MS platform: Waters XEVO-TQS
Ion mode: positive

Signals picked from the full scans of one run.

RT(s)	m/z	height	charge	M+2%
1274	170.932	5.0e6	-	-
1274	153.070	4.6e6	-	-
1274	243.403	4.5e6	-	-
1274	225.157	4.3e6	-	-
1274	146.603	3.9e6	-	-
1274	125.412	3.8e6	-	-
1277	304.284	4.8e6	-	-
1277	224.005	4.4e6	-	-
1277	147.244	4.0e6	-	-
1277	276.180	4.0e6	-	-
1280	183.288	5.1e6	-	-
1280	251.725	4.8e6	-	-
1280	304.412	4.7e6	-	-
1280	227.014	4.6e6	-	-
1280	142.122	4.5e6	-	-
1280	337.188	4.5e6	-	-
1280	167.539	4.1e6	-	-
1284	139.113	4.3e6	-	-
1284	200.061	3.9e6	-	-
1284	228.038	3.8e6	-	-
1284	313.310	3.6e6	-	-
1284	151.981	3.6e6	-	-
1287	162.673	5.3e6	-	-
1287	199.997	4.9e6	-	-
1287	247.692	4.7e6	-	-
1287	224.709	4.1e6	-	-
1287	223.172	3.7e6	-	-
1287	333.155	3.5e6	-	-
1290	207.744	4.8e6	-	-
1290	195.260	4.5e6	-	-
1290	158.319	4.2e6	-	-
1293	154.158	4.6e6	-	-
1293	141.866	3.8e6	-	-
1296	139.241	5.1e6	-	-
1296	345.638	4.3e6	-	-
1296	152.173	4.2e6	-	-
1299	201.854	4.7e6	-	-
1299	131.622	4.0e6	-	-
1303	275.028	6.2e6	-	-
1303	182.456	4.6e6	-	-
1303	210.112	4.4e6	-	-
1303	127.076	4.3e6	-	-
1303	295.193	4.2e6	-	-
1303	145.323	4.2e6	-	-
1303	223.877	3.8e6	-	-
1303	226.502	3.6e6	-	-
1303	276.052	3.6e6	-	-
1306	247.884	6.4e6	-	-
1306	223.172	5.7e6	-	-
1306	209.856	5.5e6	-	-
1306	195.004	5.0e6	-	-
1306	201.790	4.9e6	-	-
1306	210.240	4.6e6	-	-
1306	224.133	4.5e6	-	-
1306	184.312	4.4e6	-	-
1306	207.808	4.2e6	-	-
1309	278.613	4.9e6	-	-
1309	141.930	4.3e6	-	-
1309	170.996	4.1e6	-	-
1309	195.132	3.8e6	-	-
1312	303.964	6.1e6	-	-
1312	126.884	4.3e6	-	-
1312	186.169	4.0e6	-	-
1315	182.648	5.0e6	-	-
1315	210.625	4.3e6	-	-
1315	364.011	3.8e6	-	-
1318	155.374	4.6e6	-	-
1318	313.118	4.2e6	-	-
1318	114.015	4.1e6	-	-
1318	171.060	3.9e6	-	-
1318	208.192	3.7e6	-	-
1322	125.988	6.5e6	-	-
1322	332.643	5.2e6	-	-
1322	222.916	4.3e6	-	-
1325	336.996	5.4e6	-	-
1325	154.030	5.1e6	-	-
1325	150.957	4.9e6	-	-
1325	222.788	4.1e6	-	-
1328	209.920	6.5e6	-	-
1328	207.872	5.8e6	-	-
1328	225.029	5.1e6	-	-
1328	163.441	4.7e6	-	-
1328	313.054	4.3e6	-	-
1328	303.900	4.1e6	-	-
1328	182.584	4.1e6	-	-
1328	153.838	3.6e6	-	-
1331	331.747	5.4e6	-	-
1331	227.910	4.9e6	-	-
1331	353.896	3.4e6	-	-
1334	183.672	5.4e6	-	-
1334	274.772	5.2e6	-	-
1334	222.980	5.0e6	-	-
1334	202.238	4.9e6	-	-
1334	227.270	4.4e6	-	-
1334	275.348	4.0e6	-	-
1334	275.924	3.9e6	-	-
1334	141.994	3.7e6	-	-
1337	184.696	5.5e6	-	-
1337	194.940	4.5e6	-	-
1337	184.632	4.5e6	-	-
